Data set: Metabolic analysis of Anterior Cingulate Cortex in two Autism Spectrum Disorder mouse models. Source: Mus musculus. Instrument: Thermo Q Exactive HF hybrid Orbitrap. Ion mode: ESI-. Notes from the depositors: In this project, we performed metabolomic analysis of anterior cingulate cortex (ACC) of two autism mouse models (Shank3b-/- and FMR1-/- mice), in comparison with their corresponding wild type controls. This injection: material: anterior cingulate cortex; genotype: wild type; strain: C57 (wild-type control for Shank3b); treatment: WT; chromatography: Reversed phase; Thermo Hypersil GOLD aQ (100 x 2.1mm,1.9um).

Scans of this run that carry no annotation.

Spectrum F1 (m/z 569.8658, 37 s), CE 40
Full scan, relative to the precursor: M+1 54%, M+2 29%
Mz = 67.963, rel = 76
Mz = 114.178, rel = 77
Mz = 185.439, rel = 100
Mz = 220.771, rel = 82
Mz = 293.574, rel = 71

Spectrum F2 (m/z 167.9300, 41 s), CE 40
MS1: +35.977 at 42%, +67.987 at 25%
Mz = 93.398, rel = 39
Mz = 110.191, rel = 38
Mz = 167.931, rel = 100

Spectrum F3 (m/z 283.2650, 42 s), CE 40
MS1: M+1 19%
Mz = 283.157, rel = 1
Mz = 283.192, rel = 1
Mz = 283.265, rel = 100

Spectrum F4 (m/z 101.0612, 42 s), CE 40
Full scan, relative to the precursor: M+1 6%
Mz = 68.999, rel = 2
Mz = 101.061, rel = 100

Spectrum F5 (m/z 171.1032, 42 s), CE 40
Mz = 57.011, rel = 6
Mz = 171.103, rel = 100

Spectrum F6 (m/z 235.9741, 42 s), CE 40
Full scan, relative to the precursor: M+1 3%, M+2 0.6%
Mz = 59.014, rel = 100
Mz = 191.985, rel = 8
Mz = 235.974, rel = 4

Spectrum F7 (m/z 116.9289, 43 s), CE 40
Mz = 99.926, rel = 33
Mz = 116.929, rel = 100

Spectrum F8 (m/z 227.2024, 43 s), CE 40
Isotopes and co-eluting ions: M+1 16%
Mz = 168.845, rel = 7
Mz = 227.202, rel = 100

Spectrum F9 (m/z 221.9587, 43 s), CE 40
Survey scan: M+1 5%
Mz = 51.717, rel = 9
Mz = 52.865, rel = 9
Mz = 59.014, rel = 100
Mz = 120.393, rel = 8
Mz = 129.664, rel = 8
Mz = 138.442, rel = 7
Mz = 149.125, rel = 10
Mz = 177.968, rel = 63

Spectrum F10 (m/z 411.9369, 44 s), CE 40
Mz = 59.014, rel = 100
Mz = 148.980, rel = 8
Mz = 234.975, rel = 19
Mz = 235.974, rel = 74
Mz = 259.777, rel = 11
Mz = 302.302, rel = 12
Mz = 352.319, rel = 9

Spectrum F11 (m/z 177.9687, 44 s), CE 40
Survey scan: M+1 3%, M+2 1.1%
Mz = 59.014, rel = 100
Mz = 90.924, rel = 5

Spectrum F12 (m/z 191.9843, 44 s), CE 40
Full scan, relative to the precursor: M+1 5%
Mz = 59.014, rel = 100
Mz = 107.926, rel = 6
